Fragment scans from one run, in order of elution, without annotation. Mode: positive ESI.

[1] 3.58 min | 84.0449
[84.0449,999]
[56.0502,181]

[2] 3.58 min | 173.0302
[122.0194,999]
[150.0141,958]
[132.0036,386]
[99.0037,292]
[173.0300,89]
[149.9798,67]
[145.0353,64]
[149.9406,61]
[107.9508,58]
[90.9036,58]
[104.0088,52]
[131.9680,51]
[130.9664,50]
[148.9770,48]
[131.9300,41]
[80.9931,40]

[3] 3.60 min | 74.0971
[74.0970,999]
[56.0502,191]
[57.0706,107]
[57.0342,71]

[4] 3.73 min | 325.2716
[325.2707,999]
[301.8963,97]
[261.9024,30]
[136.9830,25]
[194.0104,24]
[286.8904,22]
[184.8430,21]
[174.8968,20]
[146.0559,20]

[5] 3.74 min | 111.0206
[88.0047,999]
[97.0099,549]

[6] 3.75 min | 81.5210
[56.9655,999]
[79.0548,520]
[54.0345,99]
[53.0394,48]

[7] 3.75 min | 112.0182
[89.0023,999]
[98.0075,537]
[88.0047,60]

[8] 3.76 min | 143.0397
[120.0237,999]
[97.0079,344]
[78.9976,151]
[138.0340,151]
[102.0135,97]
[60.9870,66]
[125.0232,59]
[118.9673,57]
[69.0339,56]

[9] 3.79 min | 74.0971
[74.0970,999]
[56.0502,178]
[57.0706,112]
[57.0342,70]
[69.4948,16]

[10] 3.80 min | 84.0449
[84.0448,999]
[56.0502,178]

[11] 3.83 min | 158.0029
[125.0026,999]
[97.0080,666]
[106.9922,647]
[78.9976,260]
[130.0080,87]
[148.0183,84]
[112.0759,46]
[120.0237,40]

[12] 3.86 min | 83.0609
[83.0609,999]
[55.0549,108]
[59.9414,47]
[51.8959,41]

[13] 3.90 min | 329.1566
[329.1560,999]
[264.7228,59]
[144.9106,58]
[313.1292,56]

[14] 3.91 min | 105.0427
[105.0451,999]
[95.0497,700]
[79.0548,580]
[82.0052,215]
[60.9584,211]
[103.0544,189]
[56.9656,188]

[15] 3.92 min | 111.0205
[88.0047,999]
[97.0099,551]

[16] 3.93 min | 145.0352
[122.0193,999]
[97.0080,116]
[121.9662,100]
[145.0351,100]
[78.9976,61]

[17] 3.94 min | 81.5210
[56.9656,999]
[79.0548,725]
[54.0346,126]
[53.0394,71]

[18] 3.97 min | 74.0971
[74.0970,999]
[56.0502,174]
[57.0706,121]
[57.0342,72]

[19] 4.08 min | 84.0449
[84.0449,999]
[56.0502,176]

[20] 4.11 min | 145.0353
[122.0193,999]
[97.0080,107]
[121.9663,101]
[145.0353,98]
[78.9976,64]
[104.0088,44]

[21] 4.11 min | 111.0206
[88.0047,999]
[97.0099,532]

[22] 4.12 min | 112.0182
[89.0024,999]
[98.0076,583]
[88.0046,52]
[79.9969,47]

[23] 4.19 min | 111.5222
[88.0047,999]
[89.0024,609]
[97.0099,540]
[98.0076,311]
[78.9994,49]
[106.0154,43]

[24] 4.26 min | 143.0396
[120.0238,999]
[97.0080,343]
[138.0342,219]
[118.9674,184]
[102.0135,121]
[78.9975,107]
[125.0235,80]
[60.9870,68]
[69.0340,56]

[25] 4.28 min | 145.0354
[122.0194,999]
[121.9663,106]
[145.0352,103]
[97.0080,98]
[78.9976,59]
[62.9298,50]

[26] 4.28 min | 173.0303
[122.0194,999]
[150.0141,960]
[132.0036,372]
[99.0036,295]
[173.0298,112]
[149.9795,77]
[145.0353,73]
[148.9769,68]
[131.9680,62]
[130.9664,59]
[107.9508,57]
[104.0089,55]
[89.9402,50]
[80.9932,49]
[97.0081,42]

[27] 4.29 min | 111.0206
[88.0047,999]
[97.0099,556]

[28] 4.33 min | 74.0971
[74.0970,999]
[56.0502,157]
[57.0706,107]
[57.0342,60]

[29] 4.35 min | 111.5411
[89.0024,999]
[88.0047,926]
[98.0076,584]
[97.0099,537]
[79.9972,40]

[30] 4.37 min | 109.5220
[87.0044,999]
[96.0097,143]
[77.9993,125]
[98.0139,87]
[74.9982,58]

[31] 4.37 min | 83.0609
[83.0608,999]
[55.0549,107]
[62.9440,69]
[76.9046,57]
[75.0591,51]

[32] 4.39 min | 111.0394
[88.0047,999]
[97.0099,562]

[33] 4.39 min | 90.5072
[72.0813,999]
[56.9655,321]
[72.0450,82]
[57.0377,44]

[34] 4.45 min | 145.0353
[122.0193,999]
[121.9662,144]
[97.0079,109]
[145.0352,105]
[78.9975,70]
[62.9297,55]
[104.0088,41]

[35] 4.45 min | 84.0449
[84.0449,999]
[56.0502,177]

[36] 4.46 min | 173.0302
[122.0193,999]
[150.0141,962]
[132.0036,412]
[99.0036,307]
[173.0300,140]
[149.9786,99]
[131.9682,92]
[130.9665,86]
[107.9506,81]
[145.0352,81]
[148.9770,79]
[89.9403,70]
[104.0089,63]
[125.9610,50]
[80.9930,46]
[72.9376,44]

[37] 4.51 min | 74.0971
[74.0970,999]
[56.0502,170]
[57.0706,125]
[57.0342,68]

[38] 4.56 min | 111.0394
[88.0047,999]
[97.0099,554]
[78.9993,43]

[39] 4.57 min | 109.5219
[87.0044,999]
[96.0097,118]
[98.0139,114]
[77.9991,97]
[74.9982,49]
[72.9375,46]

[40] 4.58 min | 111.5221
[88.0047,999]
[97.0099,560]
[89.0024,545]
[98.0076,293]
[78.9993,48]

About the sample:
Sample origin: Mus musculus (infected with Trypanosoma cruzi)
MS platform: Q Exactive
Extract: methanol (100%)
Method: polar C18, positive mode, Q Exactive
Health: chronic Chagas disease
Treatment: benznidazole
Material: blood plasma
Latitude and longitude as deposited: 35.19 N, 97.44 W
Title: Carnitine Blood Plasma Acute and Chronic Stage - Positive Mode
